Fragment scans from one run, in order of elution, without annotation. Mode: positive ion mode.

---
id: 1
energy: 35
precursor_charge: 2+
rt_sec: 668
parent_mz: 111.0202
peakList:
- [157.9883, 30]
- [134.9723, 50]
- [117.9694, 3]
- [116.9617, 100]
- [109.0162, 2]
- [102.9460, 2]
- [100.0110, 91]
- [97.5083, 34]
- [93.9458, 5]
- [91.0054, 4]
- [88.5030, 82]
- [85.9434, 3]
- [79.4975, 4]
- [75.9352, 17]
- [58.9325, 5]
- [43.0177, 2]
- [42.0337, 39]

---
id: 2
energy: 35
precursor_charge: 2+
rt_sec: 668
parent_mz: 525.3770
peakList:
- [525.3734, 100]
- [507.3633, 11]
- [313.2718, 3]
- [185.0766, 17]
- [184.0732, 81]
- [178.2889, 3]
- [149.6383, 3]
- [149.6296, 7]
- [149.6198, 12]
- [149.6095, 13]
- [149.5995, 8]
- [149.5911, 3]
- [149.5813, 3]
- [124.9995, 5]
- [105.1102, 14]
- [104.1068, 58]
- [87.0996, 3]
- [86.0963, 9]

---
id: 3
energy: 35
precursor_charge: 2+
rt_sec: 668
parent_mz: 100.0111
peakList:
- [85.0884, 3]
- [83.0852, 10]
- [82.0649, 4]
- [77.0414, 4]
- [72.0805, 42]
- [72.0440, 4]
- [70.0648, 10]
- [58.0649, 10]
- [58.0285, 5]
- [57.0571, 8]
- [56.0493, 6]
- [55.0540, 100]
- [53.0384, 3]
- [44.0493, 20]
- [44.0211, 3]
- [43.0177, 21]
- [42.0336, 7]
- [41.0384, 4]

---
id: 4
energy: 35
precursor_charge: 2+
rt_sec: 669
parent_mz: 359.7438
peakList:
- [183.1013, 26]
- [179.1064, 28]
- [178.2901, 30]
- [169.0853, 32]
- [139.0751, 33]
- [137.0958, 39]
- [123.0801, 84]
- [121.1009, 34]
- [115.0749, 70]
- [113.0593, 50]
- [111.0801, 27]
- [109.1008, 55]
- [109.0648, 27]
- [101.0594, 37]
- [99.0437, 72]
- [97.0644, 100]
- [95.0852, 48]
- [69.0697, 31]

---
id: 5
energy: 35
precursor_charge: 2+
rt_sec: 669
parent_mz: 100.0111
peakList:
- [178.2914, 7]
- [83.0852, 4]
- [77.0414, 2]
- [72.0805, 20]
- [70.0648, 4]
- [60.0442, 37]
- [59.0601, 100]
- [58.0649, 4]
- [58.0285, 3]
- [57.0571, 3]
- [56.0493, 3]
- [55.0540, 41]
- [44.0493, 9]
- [44.0129, 4]
- [43.0177, 43]
- [42.0337, 21]

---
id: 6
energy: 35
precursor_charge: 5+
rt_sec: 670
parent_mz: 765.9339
peakList:
- [765.9310, 15]
- [625.5186, 25]
- [249.1684, 10]
- [235.1537, 19]
- [205.1429, 19]
- [203.1636, 12]
- [191.1275, 33]
- [184.0730, 14]
- [178.2938, 15]
- [178.2834, 18]
- [177.1116, 28]
- [161.1173, 9]
- [159.1375, 19]
- [147.1012, 42]
- [145.1219, 15]
- [133.0854, 100]
- [131.1063, 13]
- [129.0906, 11]

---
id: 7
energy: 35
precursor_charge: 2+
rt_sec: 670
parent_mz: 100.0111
peakList:
- [149.6250, 6]
- [149.6169, 8]
- [149.6084, 8]
- [149.6004, 4]
- [83.0852, 3]
- [72.0805, 21]
- [70.0649, 3]
- [60.0442, 39]
- [59.0602, 100]
- [58.0649, 5]
- [58.0285, 3]
- [57.0571, 3]
- [56.0493, 3]
- [55.0540, 42]
- [44.0493, 11]
- [44.0129, 4]
- [43.0177, 49]
- [42.0337, 27]

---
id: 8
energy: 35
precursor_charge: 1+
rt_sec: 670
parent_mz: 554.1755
peakList:
- [372.1013, 77]
- [371.1003, 40]
- [356.0699, 100]
- [355.0692, 48]
- [300.0620, 53]
- [299.0616, 52]
- [286.0096, 54]
- [285.0093, 61]
- [281.0507, 12]
- [227.0220, 11]
- [226.0431, 34]
- [225.0428, 65]
- [224.0642, 54]
- [223.0636, 97]
- [114.0732, 13]
- [91.0572, 48]
- [74.0462, 12]
- [73.0467, 90]

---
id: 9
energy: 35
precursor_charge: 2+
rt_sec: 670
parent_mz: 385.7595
peakList:
- [415.2191, 24]
- [414.2175, 80]
- [344.1391, 42]
- [340.1802, 100]
- [339.2889, 48]
- [270.1020, 40]
- [265.2522, 57]
- [247.2417, 28]
- [178.2886, 35]
- [171.9926, 24]
- [135.1164, 26]
- [123.0801, 22]
- [121.1009, 36]
- [109.1009, 34]
- [97.0645, 26]
- [95.0852, 54]
- [83.0852, 26]
- [81.0696, 33]

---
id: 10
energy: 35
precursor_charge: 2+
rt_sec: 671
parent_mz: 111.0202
peakList:
- [157.9884, 34]
- [134.9724, 53]
- [117.9696, 3]
- [116.9618, 100]
- [115.9640, 2]
- [109.0163, 2]
- [100.5127, 2]
- [100.0110, 100]
- [97.5083, 40]
- [93.9458, 4]
- [91.0055, 5]
- [88.5030, 91]
- [85.9434, 3]
- [79.4976, 4]
- [75.9352, 15]
- [58.9325, 5]
- [43.0177, 2]
- [42.0337, 45]

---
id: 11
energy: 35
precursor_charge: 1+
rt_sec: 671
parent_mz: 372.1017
peakList:
- [356.0696, 12]
- [286.0098, 17]
- [285.0096, 8]
- [269.9783, 6]
- [268.9780, 3]
- [169.0856, 3]
- [167.0551, 4]
- [121.1008, 3]
- [114.0730, 19]
- [92.0604, 7]
- [92.0566, 10]
- [91.0571, 58]
- [75.0259, 3]
- [74.0499, 12]
- [74.0461, 17]
- [73.0466, 100]
- [69.0696, 3]
- [61.0103, 3]

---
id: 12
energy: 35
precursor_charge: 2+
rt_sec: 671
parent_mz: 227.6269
peakList:
- [185.9831, 5]
- [163.9646, 14]
- [162.9671, 19]
- [145.9541, 15]
- [144.9566, 46]
- [142.9909, 7]
- [141.9933, 4]
- [141.9832, 7]
- [119.9749, 43]
- [118.9773, 10]
- [118.9671, 20]
- [117.9795, 5]
- [117.9695, 9]
- [116.9617, 19]
- [101.9643, 17]
- [100.9668, 100]
- [99.9590, 6]
- [59.9403, 14]

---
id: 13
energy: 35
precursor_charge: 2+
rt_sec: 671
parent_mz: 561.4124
peakList:
- [564.4294, 44]
- [563.4260, 100]
- [415.2181, 24]
- [414.2175, 95]
- [413.2192, 40]
- [385.7596, 31]
- [385.2589, 24]
- [358.1903, 19]
- [357.2993, 13]
- [340.1799, 43]
- [339.2885, 48]
- [339.2496, 47]
- [265.2518, 50]
- [247.2413, 18]
- [135.1161, 17]
- [121.1005, 18]
- [109.1006, 15]
- [95.0850, 19]

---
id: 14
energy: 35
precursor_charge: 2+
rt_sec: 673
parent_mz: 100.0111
peakList:
- [178.2878, 17]
- [85.0883, 4]
- [83.0852, 8]
- [82.0647, 5]
- [77.0414, 3]
- [72.0805, 50]
- [70.0649, 8]
- [58.0649, 11]
- [58.0285, 5]
- [57.0571, 6]
- [57.0445, 3]
- [56.0492, 6]
- [55.0540, 100]
- [44.0493, 21]
- [44.0130, 4]
- [43.0177, 21]
- [42.0336, 11]
- [41.0384, 4]

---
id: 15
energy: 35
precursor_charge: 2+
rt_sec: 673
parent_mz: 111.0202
peakList:
- [178.2879, 4]
- [157.9883, 31]
- [152.9829, 3]
- [134.9723, 53]
- [117.9695, 3]
- [116.9617, 100]
- [100.0110, 100]
- [97.5083, 43]
- [93.9457, 5]
- [91.0055, 4]
- [88.5030, 95]
- [85.9433, 3]
- [79.4975, 4]
- [75.9352, 17]
- [70.0649, 8]
- [58.9325, 4]
- [43.0177, 3]
- [42.0337, 46]

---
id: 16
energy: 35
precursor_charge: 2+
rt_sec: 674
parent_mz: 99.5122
peakList:
- [178.2876, 12]
- [101.1153, 2]
- [101.0708, 4]
- [101.0595, 2]
- [83.0852, 4]
- [72.0805, 19]
- [70.0648, 3]
- [60.0442, 40]
- [59.0602, 100]
- [58.0649, 4]
- [57.0571, 3]
- [56.0493, 2]
- [55.0540, 43]
- [44.0493, 10]
- [43.0177, 44]
- [42.0337, 20]

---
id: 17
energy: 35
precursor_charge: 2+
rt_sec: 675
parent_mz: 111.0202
peakList:
- [157.9883, 9]
- [134.9723, 20]
- [116.9617, 84]
- [102.9461, 2]
- [100.5127, 3]
- [100.0109, 51]
- [97.5082, 24]
- [93.9457, 4]
- [89.0046, 3]
- [88.5030, 100]
- [85.9433, 3]
- [79.4976, 2]
- [75.9351, 18]
- [58.9324, 5]
- [42.0337, 34]

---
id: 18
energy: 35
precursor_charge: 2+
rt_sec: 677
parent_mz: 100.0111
peakList:
- [178.2919, 10]
- [178.2825, 4]
- [85.0883, 5]
- [83.0852, 10]
- [82.0648, 4]
- [77.0415, 4]
- [72.0805, 48]
- [70.0648, 12]
- [58.0649, 12]
- [58.0285, 4]
- [57.0571, 7]
- [56.0492, 5]
- [55.0540, 100]
- [44.0493, 20]
- [44.0211, 4]
- [44.0130, 4]
- [43.0177, 31]
- [42.0336, 8]

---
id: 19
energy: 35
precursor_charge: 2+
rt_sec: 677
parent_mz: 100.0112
peakList:
- [83.0853, 4]
- [72.0805, 20]
- [72.0679, 3]
- [70.0648, 3]
- [60.0441, 37]
- [59.0601, 100]
- [58.0648, 5]
- [58.0523, 4]
- [57.0570, 2]
- [56.0492, 4]
- [55.0540, 41]
- [44.0493, 10]
- [44.0129, 3]
- [43.0177, 49]
- [42.0337, 27]

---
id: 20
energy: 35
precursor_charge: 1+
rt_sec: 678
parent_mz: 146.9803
peakList:
- [146.9799, 3]
- [123.9639, 19]
- [119.0851, 4]
- [105.9534, 12]
- [91.0539, 5]
- [64.9270, 100]

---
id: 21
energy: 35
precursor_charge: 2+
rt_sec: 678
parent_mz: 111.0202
peakList:
- [157.9880, 33]
- [134.9720, 51]
- [116.9615, 100]
- [109.0161, 2]
- [100.5125, 3]
- [100.0108, 93]
- [97.5081, 38]
- [93.9456, 5]
- [91.0054, 4]
- [88.5028, 87]
- [85.9431, 3]
- [79.4974, 3]
- [75.9351, 19]
- [58.9324, 6]
- [43.0177, 3]
- [42.0337, 41]

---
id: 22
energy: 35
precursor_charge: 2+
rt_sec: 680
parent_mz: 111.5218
peakList:
- [157.9880, 10]
- [134.9721, 23]
- [116.9616, 92]
- [111.5188, 13]
- [102.9458, 3]
- [100.5125, 3]
- [100.0108, 51]
- [97.5081, 23]
- [93.9456, 4]
- [89.0045, 3]
- [88.5029, 100]
- [85.9432, 4]
- [79.4975, 3]
- [75.9351, 24]
- [58.9324, 6]
- [42.0337, 36]

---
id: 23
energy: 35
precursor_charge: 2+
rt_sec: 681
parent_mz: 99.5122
peakList:
- [178.2910, 13]
- [178.2812, 4]
- [85.0884, 4]
- [83.0852, 9]
- [72.0805, 52]
- [70.0649, 12]
- [58.0649, 10]
- [58.0285, 4]
- [57.0571, 6]
- [56.0493, 4]
- [55.0540, 100]
- [53.0384, 3]
- [44.0493, 17]
- [44.0210, 5]
- [44.0130, 3]
- [43.0177, 23]
- [42.0337, 4]
- [41.0385, 3]

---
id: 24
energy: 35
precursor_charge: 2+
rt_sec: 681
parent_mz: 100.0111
peakList:
- [83.0852, 4]
- [72.0805, 17]
- [70.0648, 3]
- [60.0441, 26]
- [59.0601, 100]
- [58.0649, 4]
- [55.0540, 41]
- [44.0493, 7]
- [43.0177, 39]
- [42.0337, 18]

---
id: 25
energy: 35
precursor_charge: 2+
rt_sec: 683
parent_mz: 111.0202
peakList:
- [157.9883, 30]
- [152.9827, 2]
- [134.9723, 48]
- [117.9695, 2]
- [116.9617, 89]
- [109.0163, 2]
- [103.9538, 2]
- [100.0109, 100]
- [97.5082, 39]
- [93.9457, 4]
- [91.0055, 3]
- [88.5030, 94]
- [85.9433, 3]
- [79.4975, 4]
- [75.9352, 16]
- [58.9324, 4]
- [43.0177, 4]
- [42.0337, 41]

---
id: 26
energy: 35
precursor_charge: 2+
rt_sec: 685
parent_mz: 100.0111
peakList:
- [178.2871, 14]
- [85.0882, 4]
- [83.0852, 9]
- [82.0648, 5]
- [77.0413, 3]
- [75.0257, 3]
- [72.0804, 51]
- [70.0647, 9]
- [58.0649, 12]
- [58.0285, 4]
- [57.0570, 7]
- [56.0492, 10]
- [55.0540, 100]
- [44.0493, 21]
- [44.0211, 4]
- [44.0129, 5]
- [43.0177, 28]
- [42.0336, 28]

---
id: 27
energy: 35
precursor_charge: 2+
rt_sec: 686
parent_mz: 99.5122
peakList:
- [178.2920, 3]
- [101.1069, 2]
- [101.0706, 5]
- [83.0852, 2]
- [72.0805, 14]
- [72.0679, 3]
- [70.0648, 3]
- [60.0441, 24]
- [59.0601, 100]
- [58.0649, 4]
- [58.0523, 2]
- [57.0570, 3]
- [56.0492, 3]
- [55.0540, 31]
- [44.0493, 7]
- [44.0129, 4]
- [43.0177, 33]
- [42.0336, 24]

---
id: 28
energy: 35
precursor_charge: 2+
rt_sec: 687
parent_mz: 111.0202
peakList:
- [178.2845, 2]
- [157.9880, 8]
- [134.9721, 19]
- [116.9616, 80]
- [102.9460, 3]
- [100.0108, 54]
- [97.5081, 23]
- [93.9456, 4]
- [88.5029, 100]
- [85.9433, 3]
- [79.4975, 3]
- [75.9351, 17]
- [58.9324, 4]
- [43.0177, 4]
- [42.0337, 29]

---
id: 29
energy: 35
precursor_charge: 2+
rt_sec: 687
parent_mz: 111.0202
peakList:
- [157.9879, 7]
- [134.9720, 15]
- [116.9615, 64]
- [100.5125, 4]
- [100.0108, 52]
- [97.5081, 22]
- [93.9456, 2]
- [89.0045, 4]
- [88.5028, 100]
- [79.4975, 2]
- [75.9351, 11]
- [58.9324, 3]
- [42.0337, 32]

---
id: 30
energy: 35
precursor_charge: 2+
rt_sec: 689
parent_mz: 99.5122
peakList:
- [178.2890, 5]
- [85.0883, 3]
- [83.0852, 7]
- [82.0648, 6]
- [77.0414, 4]
- [72.0805, 49]
- [71.0727, 3]
- [70.0649, 10]
- [61.0102, 4]
- [58.0649, 12]
- [58.0285, 5]
- [57.0571, 7]
- [56.0492, 9]
- [55.0540, 100]
- [44.0493, 25]
- [44.0211, 3]
- [43.0177, 21]
- [42.0337, 13]

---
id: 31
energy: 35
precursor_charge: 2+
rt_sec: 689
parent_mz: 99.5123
peakList:
- [101.1069, 3]
- [101.0705, 7]
- [101.0342, 2]
- [83.0852, 3]
- [72.0805, 15]
- [72.0679, 5]
- [70.0648, 3]
- [60.0441, 27]
- [59.0601, 100]
- [58.0649, 5]
- [58.0523, 4]
- [57.0571, 2]
- [56.0492, 5]
- [55.0540, 28]
- [44.0493, 8]
- [44.0129, 4]
- [43.0177, 37]
- [42.0337, 25]

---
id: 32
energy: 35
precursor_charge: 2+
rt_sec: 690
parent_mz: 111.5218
peakList:
- [178.2924, 3]
- [157.9880, 10]
- [134.9720, 21]
- [116.9615, 84]
- [111.5188, 11]
- [100.5125, 3]
- [100.0108, 54]
- [97.5081, 26]
- [93.9456, 3]
- [89.0046, 4]
- [88.5029, 100]
- [85.9432, 3]
- [79.4974, 3]
- [75.9351, 17]
- [70.0648, 5]
- [58.9324, 5]
- [43.0177, 4]
- [42.0337, 35]

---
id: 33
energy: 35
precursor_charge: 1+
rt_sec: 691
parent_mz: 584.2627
peakList:
- [584.2608, 8]
- [299.1386, 100]
- [298.1276, 4]
- [297.1229, 5]
- [286.1307, 37]
- [285.1227, 3]
- [284.1151, 2]
- [271.1436, 6]
- [271.1073, 5]
- [269.1041, 4]
- [239.1174, 2]
- [227.1175, 11]
- [225.1020, 2]
- [224.1067, 3]
- [213.1018, 2]
- [211.0861, 5]
- [89.0594, 2]

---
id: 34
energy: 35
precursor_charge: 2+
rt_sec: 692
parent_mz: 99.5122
peakList:
- [178.2899, 4]
- [83.0852, 10]
- [82.0648, 7]
- [72.0805, 47]
- [72.0679, 9]
- [70.0648, 7]
- [58.0649, 11]
- [58.0523, 4]
- [58.0285, 4]
- [57.0572, 3]
- [57.0446, 3]
- [56.0492, 10]
- [55.0540, 100]
- [53.0384, 4]
- [44.0493, 19]
- [44.0130, 4]
- [43.0177, 22]
- [42.0337, 11]

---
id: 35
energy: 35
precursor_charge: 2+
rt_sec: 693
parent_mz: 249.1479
peakList:
- [249.1473, 55]
- [226.0438, 15]
- [178.2944, 47]
- [178.2845, 100]
- [149.0957, 21]
- [137.0958, 20]
- [133.1008, 18]
- [125.0900, 23]
- [123.0802, 33]
- [121.1008, 21]
- [119.0853, 29]
- [109.1009, 47]
- [109.0642, 16]
- [107.0852, 22]
- [95.0851, 44]
- [81.0695, 32]
- [68.0059, 17]
- [67.0541, 32]

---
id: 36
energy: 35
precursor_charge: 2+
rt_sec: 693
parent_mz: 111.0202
peakList:
- [157.9883, 33]
- [134.9723, 55]
- [117.9695, 3]
- [116.9617, 100]
- [109.0162, 3]
- [102.9460, 3]
- [100.0110, 98]
- [97.5082, 42]
- [93.9457, 6]
- [91.0054, 4]
- [88.5030, 93]
- [85.9434, 3]
- [79.4976, 3]
- [75.9352, 21]
- [58.9324, 5]
- [55.0541, 3]
- [43.0177, 5]
- [42.0337, 44]

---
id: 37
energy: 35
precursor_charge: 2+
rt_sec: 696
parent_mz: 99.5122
peakList:
- [178.2858, 3]
- [83.0852, 7]
- [82.0647, 12]
- [72.0805, 52]
- [70.0648, 12]
- [59.0601, 3]
- [58.0649, 15]
- [58.0524, 4]
- [58.0285, 5]
- [57.0570, 8]
- [57.0444, 4]
- [56.0492, 14]
- [55.0540, 100]
- [53.0383, 4]
- [44.0493, 21]
- [43.0176, 32]
- [42.0337, 18]
- [41.0384, 5]

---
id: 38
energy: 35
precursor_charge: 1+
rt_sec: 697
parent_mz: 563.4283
peakList:
- [563.4271, 29]
- [339.2501, 100]
- [283.1878, 3]
- [247.1667, 3]

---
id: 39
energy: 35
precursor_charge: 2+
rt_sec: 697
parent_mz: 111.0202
peakList:
- [178.2887, 12]
- [157.9880, 33]
- [152.9826, 3]
- [134.9720, 51]
- [117.9694, 3]
- [116.9615, 100]
- [100.0108, 96]
- [97.5081, 49]
- [93.9456, 5]
- [91.0054, 4]
- [88.5028, 94]
- [85.9432, 4]
- [79.4975, 5]
- [75.9351, 23]
- [58.9324, 8]
- [55.0540, 3]
- [43.0177, 7]
- [42.0337, 45]

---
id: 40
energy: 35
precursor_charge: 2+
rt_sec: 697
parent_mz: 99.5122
peakList:
- [149.6294, 4]
- [149.6197, 7]
- [149.6092, 7]
- [149.5995, 4]
- [101.0705, 6]
- [83.0852, 4]
- [72.0805, 18]
- [72.0679, 3]
- [70.0648, 4]
- [60.0441, 36]
- [59.0601, 100]
- [58.0648, 4]
- [56.0492, 3]
- [55.0540, 38]
- [44.0493, 8]
- [44.0129, 3]
- [43.0177, 38]
- [42.0337, 25]

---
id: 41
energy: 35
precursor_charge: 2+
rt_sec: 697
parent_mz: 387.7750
peakList:
- [434.2422, 27]
- [325.2007, 36]
- [179.1062, 26]
- [178.2901, 100]
- [169.0854, 46]
- [123.0799, 59]
- [121.1005, 38]
- [115.0750, 35]
- [113.0594, 25]
- [109.1008, 71]
- [109.0644, 38]
- [99.0801, 25]
- [99.0438, 37]
- [97.0647, 44]
- [95.0853, 52]
- [93.0698, 27]
- [83.0852, 30]
- [81.0696, 37]

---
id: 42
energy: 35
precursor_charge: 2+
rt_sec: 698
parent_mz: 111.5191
peakList:
- [157.9879, 7]
- [134.9720, 17]
- [116.9615, 72]
- [111.5187, 10]
- [100.5125, 2]
- [100.0108, 54]
- [97.5081, 22]
- [93.9456, 4]
- [91.0053, 2]
- [89.0045, 4]
- [88.5028, 100]
- [85.9432, 3]
- [79.4975, 3]
- [75.9351, 14]
- [58.9324, 3]
- [43.0177, 3]
- [42.0337, 29]

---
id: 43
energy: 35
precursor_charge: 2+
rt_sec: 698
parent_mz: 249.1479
peakList:
- [249.1476, 41]
- [231.1379, 15]
- [226.0428, 30]
- [190.9984, 26]
- [178.2872, 100]
- [167.9821, 16]
- [161.1313, 15]
- [149.0960, 17]
- [123.1165, 21]
- [123.0800, 18]
- [121.1006, 26]
- [119.0854, 19]
- [109.1008, 63]
- [95.0852, 97]
- [83.0852, 17]
- [81.0696, 69]
- [69.0696, 25]
- [67.0540, 45]

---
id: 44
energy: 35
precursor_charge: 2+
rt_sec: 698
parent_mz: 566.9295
peakList:
- [774.5399, 15]
- [756.5287, 15]
- [508.2805, 22]
- [490.2696, 17]
- [434.2435, 55]
- [433.2451, 21]
- [416.2332, 31]
- [388.2744, 34]
- [387.7751, 69]
- [387.2749, 51]
- [360.2065, 27]
- [342.3080, 15]
- [342.1961, 18]
- [341.3046, 100]
- [267.2680, 23]
- [109.1010, 18]
- [97.1010, 15]
- [95.0854, 32]

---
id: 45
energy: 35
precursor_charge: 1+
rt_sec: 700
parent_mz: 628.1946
peakList:
- [445.1194, 7]
- [429.0882, 7]
- [371.1004, 66]
- [359.0280, 24]
- [355.0692, 100]
- [299.0616, 54]
- [297.0824, 9]
- [285.0093, 68]
- [281.0506, 16]
- [268.9780, 11]
- [227.0220, 7]
- [225.0428, 42]
- [223.0635, 57]
- [167.0552, 7]
- [149.0447, 13]
- [114.0732, 7]
- [91.0572, 33]
- [73.0467, 68]

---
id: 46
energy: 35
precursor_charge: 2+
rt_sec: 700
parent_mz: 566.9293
peakList:
- [476.3652, 100]
- [435.2440, 41]
- [388.7751, 58]
- [388.2751, 40]
- [341.3048, 42]
- [338.2603, 50]
- [175.1479, 40]
- [171.1164, 40]
- [159.1163, 51]
- [157.1006, 57]
- [149.6277, 49]
- [149.6175, 78]
- [149.6073, 70]
- [145.1009, 70]
- [133.1006, 42]
- [119.0851, 62]
- [109.1007, 46]
- [95.0852, 40]

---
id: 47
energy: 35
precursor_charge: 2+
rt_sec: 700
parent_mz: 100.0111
peakList:
- [178.2894, 20]
- [83.0852, 11]
- [82.0648, 14]
- [72.0805, 51]
- [72.0679, 12]
- [70.0648, 10]
- [58.0649, 16]
- [58.0523, 13]
- [57.0570, 8]
- [57.0445, 6]
- [56.0493, 13]
- [55.0540, 100]
- [50.7251, 4]
- [44.0493, 28]
- [44.0210, 4]
- [43.0177, 22]
- [42.0336, 26]
- [41.0385, 3]

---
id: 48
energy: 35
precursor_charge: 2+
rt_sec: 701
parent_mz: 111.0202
peakList:
- [157.9880, 7]
- [134.9720, 16]
- [116.9616, 66]
- [100.0108, 45]
- [97.5081, 26]
- [93.9456, 3]
- [88.5029, 100]
- [79.4974, 4]
- [75.9351, 13]
- [70.0649, 5]
- [58.9325, 4]
- [55.0540, 2]
- [43.0177, 5]
- [42.0337, 28]

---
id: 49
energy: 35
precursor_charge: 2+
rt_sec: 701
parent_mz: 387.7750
peakList:
- [371.2051, 32]
- [325.2011, 51]
- [307.1901, 26]
- [169.0854, 66]
- [137.0960, 35]
- [123.1165, 27]
- [123.0801, 100]
- [121.1008, 58]
- [115.0751, 47]
- [113.0594, 53]
- [111.0804, 30]
- [109.1008, 48]
- [109.0645, 50]
- [101.0595, 29]
- [99.0437, 34]
- [97.0645, 89]
- [95.0852, 62]
- [74.0963, 31]

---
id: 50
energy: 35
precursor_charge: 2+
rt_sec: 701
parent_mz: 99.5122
peakList:
- [101.0706, 5]
- [83.0852, 4]
- [72.0805, 18]
- [70.0648, 3]
- [60.0441, 25]
- [59.0601, 100]
- [58.0649, 5]
- [57.0570, 2]
- [56.0492, 4]
- [55.0540, 37]
- [44.0493, 9]
- [44.0129, 3]
- [43.0177, 37]
- [42.0337, 24]

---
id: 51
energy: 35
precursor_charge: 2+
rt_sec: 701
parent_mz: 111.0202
peakList:
- [157.9880, 8]
- [134.9721, 16]
- [116.9616, 81]
- [102.9459, 3]
- [100.5126, 3]
- [100.0109, 48]
- [97.5081, 22]
- [93.9456, 5]
- [89.0045, 3]
- [88.5029, 100]
- [85.9432, 3]
- [79.4975, 3]
- [75.9351, 21]
- [70.0648, 8]
- [58.9324, 5]
- [43.0177, 3]
- [42.0337, 34]

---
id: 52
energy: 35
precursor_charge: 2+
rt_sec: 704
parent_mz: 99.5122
peakList:
- [178.2860, 5]
- [83.0852, 12]
- [82.0648, 7]
- [72.0805, 52]
- [70.0648, 10]
- [58.0649, 13]
- [58.0523, 6]
- [57.0570, 7]
- [57.0445, 6]
- [56.0492, 10]
- [55.0540, 100]
- [53.0384, 4]
- [44.0493, 26]
- [44.0211, 3]
- [44.0130, 3]
- [43.0177, 21]
- [42.0336, 19]
- [41.0259, 3]

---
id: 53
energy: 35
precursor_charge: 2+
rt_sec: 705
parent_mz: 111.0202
peakList:
- [157.9881, 6]
- [134.9721, 15]
- [116.9616, 67]
- [102.9460, 2]
- [100.0109, 49]
- [97.5082, 23]
- [93.9456, 4]
- [88.5029, 100]
- [85.9433, 2]
- [79.4975, 3]
- [75.9351, 13]
- [70.0649, 4]
- [58.9324, 4]
- [55.0541, 2]
- [43.0177, 5]
- [42.0337, 28]

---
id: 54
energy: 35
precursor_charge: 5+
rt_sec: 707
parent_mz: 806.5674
peakList:
- [806.5683, 72]
- [184.0733, 100]
- [147.1015, 3]
- [133.0858, 6]

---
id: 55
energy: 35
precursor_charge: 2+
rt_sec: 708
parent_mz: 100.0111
peakList:
- [178.2917, 6]
- [85.0884, 5]
- [83.0852, 9]
- [82.0648, 5]
- [72.0805, 55]
- [70.0648, 9]
- [58.0649, 12]
- [58.0285, 4]
- [57.0571, 7]
- [57.0446, 4]
- [56.0493, 10]
- [55.0540, 100]
- [53.0384, 4]
- [44.0493, 25]
- [44.0211, 4]
- [43.0177, 18]
- [42.0337, 12]
- [41.0384, 3]

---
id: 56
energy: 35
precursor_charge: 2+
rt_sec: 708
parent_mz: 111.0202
peakList:
- [157.9880, 25]
- [134.9720, 40]
- [116.9615, 74]
- [109.0161, 3]
- [100.0108, 100]
- [97.5081, 39]
- [93.9456, 4]
- [91.0054, 5]
- [88.5029, 97]
- [85.9431, 2]
- [79.4974, 5]
- [75.9351, 12]
- [58.9324, 4]
- [43.0177, 6]
- [42.0337, 37]

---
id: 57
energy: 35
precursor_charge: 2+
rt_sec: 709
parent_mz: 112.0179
peakList:
- [157.9880, 6]
- [134.9721, 12]
- [116.9616, 60]
- [100.5126, 3]
- [100.0109, 48]
- [97.5082, 20]
- [93.9457, 3]
- [89.0045, 4]
- [88.5029, 100]
- [79.4975, 3]
- [75.9351, 12]
- [58.9324, 3]
- [42.0337, 22]

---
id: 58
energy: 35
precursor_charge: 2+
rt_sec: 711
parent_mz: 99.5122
peakList:
- [178.2849, 3]
- [85.0883, 4]
- [83.0852, 8]
- [82.0650, 3]
- [72.0805, 46]
- [71.0728, 3]
- [70.0648, 9]
- [58.0649, 8]
- [58.0285, 3]
- [57.0570, 7]
- [57.0444, 3]
- [56.0492, 6]
- [55.0540, 100]
- [53.0384, 4]
- [44.0493, 21]
- [43.0177, 16]
- [42.0336, 6]
- [41.0384, 3]

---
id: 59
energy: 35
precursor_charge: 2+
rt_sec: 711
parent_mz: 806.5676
peakList:
- [806.5687, 46]
- [184.0733, 100]
- [149.6106, 2]
- [147.1015, 2]
- [133.0858, 5]
- [124.9996, 4]

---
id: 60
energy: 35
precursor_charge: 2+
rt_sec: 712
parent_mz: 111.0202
peakList:
- [157.9883, 19]
- [134.9722, 35]
- [117.9696, 2]
- [116.9617, 73]
- [109.0162, 2]
- [100.0109, 100]
- [97.5082, 39]
- [93.9456, 5]
- [91.0055, 4]
- [88.5029, 97]
- [85.9433, 3]
- [79.4975, 5]
- [75.9351, 13]
- [70.0649, 2]
- [58.9324, 4]
- [55.0540, 4]
- [43.0177, 10]
- [42.0337, 35]

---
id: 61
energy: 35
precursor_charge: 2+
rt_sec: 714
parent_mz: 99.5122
peakList:
- [178.2931, 8]
- [178.2830, 6]
- [85.0883, 4]
- [83.0851, 8]
- [82.0648, 7]
- [72.0805, 50]
- [70.0648, 10]
- [58.0649, 12]
- [57.0570, 6]
- [57.0445, 4]
- [56.0493, 8]
- [55.0540, 100]
- [50.7251, 4]
- [44.0493, 21]
- [44.0210, 3]
- [43.0177, 24]
- [42.0336, 8]
- [41.0384, 4]

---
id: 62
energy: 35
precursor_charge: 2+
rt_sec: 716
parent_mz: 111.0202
peakList:
- [178.2876, 3]
- [157.9880, 5]
- [134.9720, 12]
- [116.9616, 57]
- [102.9459, 2]
- [100.0108, 42]
- [97.5081, 20]
- [93.9456, 3]
- [88.5029, 100]
- [79.4975, 4]
- [75.9351, 11]
- [70.0648, 4]
- [58.9324, 3]
- [55.0540, 3]
- [43.0177, 11]
- [42.0337, 23]

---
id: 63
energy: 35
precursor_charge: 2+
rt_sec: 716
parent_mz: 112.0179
peakList:
- [178.2861, 3]
- [157.9881, 5]
- [134.9720, 12]
- [116.9616, 65]
- [102.9459, 2]
- [100.5125, 3]
- [100.0108, 44]
- [97.5081, 18]
- [93.9456, 4]
- [89.0045, 5]
- [88.5029, 100]
- [85.9432, 2]
- [79.4975, 4]
- [75.9351, 13]
- [69.0332, 2]
- [58.9324, 3]
- [42.0337, 25]

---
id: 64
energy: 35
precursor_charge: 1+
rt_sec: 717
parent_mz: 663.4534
peakList:
- [663.4517, 21]
- [607.3901, 32]
- [551.3277, 32]
- [495.2651, 100]
- [439.2026, 82]
- [383.1402, 85]
- [327.0778, 60]
- [327.0554, 3]
- [307.1110, 3]
- [251.0467, 8]
- [191.1281, 3]
- [147.1164, 3]
- [147.1015, 4]
- [133.0858, 6]
- [123.0804, 3]
- [103.0753, 4]
- [101.0597, 4]
- [89.0596, 14]

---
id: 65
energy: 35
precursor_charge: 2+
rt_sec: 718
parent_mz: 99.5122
peakList:
- [178.2900, 15]
- [85.0884, 3]
- [83.0851, 9]
- [82.0648, 7]
- [72.0805, 43]
- [70.0648, 8]
- [58.0649, 13]
- [58.0524, 3]
- [57.0570, 7]
- [57.0445, 6]
- [56.0493, 11]
- [55.0540, 100]
- [50.7249, 3]
- [44.0493, 24]
- [44.0130, 3]
- [43.0177, 31]
- [42.0337, 13]
- [41.0385, 5]

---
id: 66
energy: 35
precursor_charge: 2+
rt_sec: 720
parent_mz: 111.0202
peakList:
- [178.2912, 3]
- [157.9881, 5]
- [134.9721, 12]
- [116.9616, 56]
- [102.9460, 3]
- [100.0108, 45]
- [97.5082, 22]
- [93.9457, 3]
- [93.0695, 2]
- [88.5029, 100]
- [85.9432, 3]
- [79.4975, 3]
- [75.9351, 12]
- [70.0649, 3]
- [58.9324, 3]
- [55.0540, 3]
- [43.0177, 9]
- [42.0337, 22]

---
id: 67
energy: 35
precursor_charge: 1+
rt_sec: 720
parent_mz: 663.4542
peakList:
- [663.4519, 20]
- [607.3900, 33]
- [551.3279, 28]
- [495.3081, 3]
- [495.2652, 100]
- [495.2213, 2]
- [439.2027, 74]
- [439.1673, 2]
- [383.1402, 73]
- [327.0778, 55]
- [327.0557, 3]
- [307.1098, 2]
- [251.0463, 4]
- [147.1013, 2]
- [133.0858, 4]
- [103.0754, 2]
- [101.0595, 2]
- [89.0596, 7]

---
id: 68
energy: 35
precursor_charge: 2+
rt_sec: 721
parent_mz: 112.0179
peakList:
- [157.9879, 6]
- [149.6281, 2]
- [149.6182, 4]
- [149.6079, 4]
- [134.9720, 12]
- [116.9615, 57]
- [100.5125, 3]
- [100.0108, 48]
- [97.5081, 22]
- [93.9456, 3]
- [89.0045, 4]
- [88.5028, 100]
- [79.4974, 3]
- [75.9351, 12]
- [69.0331, 2]
- [58.9323, 3]
- [42.0336, 23]

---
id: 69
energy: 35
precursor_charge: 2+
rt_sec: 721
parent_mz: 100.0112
peakList:
- [178.2899, 3]
- [85.0883, 4]
- [83.0852, 10]
- [82.0648, 6]
- [72.0805, 45]
- [70.0649, 10]
- [58.0649, 10]
- [58.0524, 4]
- [58.0285, 4]
- [57.0571, 7]
- [57.0446, 3]
- [56.0493, 8]
- [55.0540, 100]
- [53.0385, 3]
- [44.0493, 26]
- [44.0210, 3]
- [43.0177, 18]
- [42.0337, 16]

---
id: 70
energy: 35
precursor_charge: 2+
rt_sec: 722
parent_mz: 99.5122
peakList:
- [149.6203, 4]
- [149.6098, 4]
- [149.6001, 3]
- [101.1069, 3]
- [101.0706, 6]
- [72.0805, 14]
- [72.0679, 3]
- [70.0648, 3]
- [60.0442, 20]
- [59.0601, 100]
- [58.0649, 6]
- [58.0523, 3]
- [56.0492, 4]
- [55.0540, 29]
- [44.0493, 8]
- [44.0129, 4]
- [43.0177, 29]
- [42.0337, 26]

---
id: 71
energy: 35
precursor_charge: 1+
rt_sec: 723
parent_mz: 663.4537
peakList:
- [663.4517, 24]
- [607.3896, 36]
- [551.3274, 31]
- [495.2648, 100]
- [495.2224, 2]
- [439.2023, 75]
- [383.1399, 85]
- [327.0776, 62]
- [307.1089, 5]
- [251.0464, 7]
- [147.1166, 4]
- [89.0595, 4]

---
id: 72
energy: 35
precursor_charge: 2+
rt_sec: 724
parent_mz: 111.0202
peakList:
- [178.2894, 2]
- [157.9880, 4]
- [134.9721, 10]
- [116.9616, 56]
- [102.9459, 2]
- [100.0108, 43]
- [97.5081, 14]
- [93.9456, 4]
- [93.0695, 2]
- [88.5029, 100]
- [85.9433, 3]
- [79.4975, 4]
- [75.9351, 12]
- [70.0649, 5]
- [58.9324, 3]
- [55.0540, 4]
- [43.0177, 11]
- [42.0337, 23]

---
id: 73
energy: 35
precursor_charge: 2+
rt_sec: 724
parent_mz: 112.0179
peakList:
- [157.9881, 4]
- [134.9721, 9]
- [116.9616, 53]
- [100.5125, 3]
- [100.0108, 38]
- [97.5081, 14]
- [93.9456, 3]
- [89.0046, 5]
- [88.5029, 100]
- [79.4975, 3]
- [75.9351, 9]
- [70.0648, 3]
- [69.0332, 3]
- [58.9324, 3]
- [42.0337, 23]

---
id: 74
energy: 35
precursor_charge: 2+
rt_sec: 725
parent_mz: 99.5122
peakList:
- [178.2886, 4]
- [83.0852, 10]
- [82.0648, 6]
- [72.0805, 44]
- [71.0727, 3]
- [70.0649, 8]
- [58.0649, 10]
- [58.0286, 3]
- [57.0570, 6]
- [57.0445, 5]
- [56.0492, 5]
- [55.0540, 100]
- [53.0384, 4]
- [44.0493, 23]
- [44.0210, 4]
- [43.0177, 23]
- [42.0337, 6]
- [41.0384, 5]

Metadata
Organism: Homo sapiens
Acquired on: Thermo Orbitrap Fusion Lumos Tribrid
Sample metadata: time: day 28 after CAR T infusion; clinical group: leukemia, short-term responder to CD19 CAR T therapy; method: reversed-phase positive; material: bone marrow serum; treatment: CD19 CAR T cell therapy; sample source: Bone marrow serum
Dataset: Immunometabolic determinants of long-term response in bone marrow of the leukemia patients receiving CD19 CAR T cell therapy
